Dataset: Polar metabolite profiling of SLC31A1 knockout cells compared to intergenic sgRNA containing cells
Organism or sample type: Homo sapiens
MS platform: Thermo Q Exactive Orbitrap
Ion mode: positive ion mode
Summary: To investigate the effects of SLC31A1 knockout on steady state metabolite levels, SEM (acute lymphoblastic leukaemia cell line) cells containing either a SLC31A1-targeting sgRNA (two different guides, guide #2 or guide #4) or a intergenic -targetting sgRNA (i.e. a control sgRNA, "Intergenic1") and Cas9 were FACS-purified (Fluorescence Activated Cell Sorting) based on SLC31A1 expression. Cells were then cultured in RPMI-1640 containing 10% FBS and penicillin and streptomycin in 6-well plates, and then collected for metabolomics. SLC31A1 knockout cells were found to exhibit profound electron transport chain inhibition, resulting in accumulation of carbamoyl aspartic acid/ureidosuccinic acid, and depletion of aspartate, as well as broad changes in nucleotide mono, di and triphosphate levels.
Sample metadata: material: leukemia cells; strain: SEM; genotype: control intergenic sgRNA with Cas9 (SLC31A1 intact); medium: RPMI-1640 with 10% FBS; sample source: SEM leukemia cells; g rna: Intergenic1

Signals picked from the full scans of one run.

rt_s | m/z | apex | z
543 | 189.037 | 1.7e6 | -
543 | 363.070 | 1.1e6 | -
543 | 204.044 | 1.1e6 | -
543 | 261.058 | 1.0e6 | -
543 | 440.139 | 5.9e5 | -
543 | 384.113 | 4.0e5 | -
543 | 281.105 | 2.7e5 | -
543 | 284.097 | 2.7e5 | -
543 | 406.134 | 2.7e5 | -
543 | 312.071 | 2.7e5 | -
543 | 424.144 | 2.5e5 | -
543 | 446.128 | 2.4e5 | -
543 | 263.095 | 2.2e5 | -
544 | 205.082 | 7.7e5 | -
544 | 180.087 | 5.6e5 | -
544 | 359.108 | 3.5e5 | -
544 | 296.076 | 3.4e5 | -
544 | 270.061 | 3.2e5 | -
544 | 412.144 | 3.0e5 | -
544 | 275.095 | 2.8e5 | -
544 | 260.095 | 2.8e5 | -
544 | 354.102 | 2.7e5 | -
544 | 205.118 | 2.5e5 | -
544 | 321.101 | 2.5e5 | -
545 | 226.092 | 6.1e5 | -
545 | 378.102 | 5.2e5 | -
545 | 356.097 | 5.0e5 | -
545 | 345.092 | 4.8e5 | -
545 | 367.134 | 4.1e5 | -
545 | 194.066 | 3.4e5 | -
545 | 224.076 | 3.0e5 | -
545 | 388.123 | 2.8e5 | -
545 | 108.065 | 2.4e5 | -
547 | 229.082 | 1.6e6 | -
547 | 318.118 | 1.4e6 | -
547 | 223.093 | 4.5e5 | -
547 | 177.087 | 3.5e5 | -
547 | 404.118 | 3.1e5 | -
547 | 452.139 | 3.0e5 | -
547 | 205.090 | 2.6e5 | -
